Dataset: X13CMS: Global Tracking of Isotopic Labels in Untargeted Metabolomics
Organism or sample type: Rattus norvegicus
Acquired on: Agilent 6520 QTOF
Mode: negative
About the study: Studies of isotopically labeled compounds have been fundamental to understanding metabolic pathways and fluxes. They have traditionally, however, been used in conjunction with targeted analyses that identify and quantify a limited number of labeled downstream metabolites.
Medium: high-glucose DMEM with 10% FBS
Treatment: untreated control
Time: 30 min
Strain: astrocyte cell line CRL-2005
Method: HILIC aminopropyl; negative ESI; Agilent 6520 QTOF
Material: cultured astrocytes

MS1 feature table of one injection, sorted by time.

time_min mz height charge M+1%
15.69 1429.984 3.8e3 - -
15.69 1225.505 3.5e3 - -
15.69 1167.009 3.1e3 - -
15.69 1475.962 2.8e3 - -
15.71 1236.006 5.1e3 1 78
15.71 1293.978 4.6e3 1 106
15.71 797.518 4.0e3 - -
15.71 1307.507 2.8e3 - -
15.71 1267.998 2.7e3 - -
15.71 1258.960 2.6e3 - -
15.71 1498.969 2.6e3 - -
15.72 1195.519 3.8e3 - -
15.72 554.037 2.9e3 - -
15.72 808.982 2.8e3 - -
15.74 856.499 4.8e3 - -
15.74 1022.016 3.2e3 - -
15.74 1290.006 3.1e3 - -
15.74 1062.504 2.8e3 - -
15.74 997.986 2.5e3 - -
15.76 897.499 5.1e3 2 71
15.76 1008.480 4.2e3 - -
15.76 1074.022 3.0e3 - -
15.76 1416.971 3.0e3 - -
15.76 1300.963 2.5e3 - -
15.76 980.502 2.5e3 - -
15.77 881.032 5.0e3 - -
15.77 950.517 4.4e3 - -
15.77 1266.487 3.5e3 - -
15.77 1336.973 3.3e3 - -
15.77 992.024 2.8e3 - -
15.79 1101.497 5.1e3 - -
15.79 1184.499 3.8e3 - -
15.79 1375.977 3.7e3 - -
15.79 1464.964 2.6e3 - -
15.80 909.015 8.0e3 1 32
15.80 1090.481 4.2e3 - -
15.80 1212.477 3.2e3 - -
15.80 1207.532 2.9e3 - -
15.82 1248.527 3.1e3 - -
15.82 1242.454 3.0e3 - -
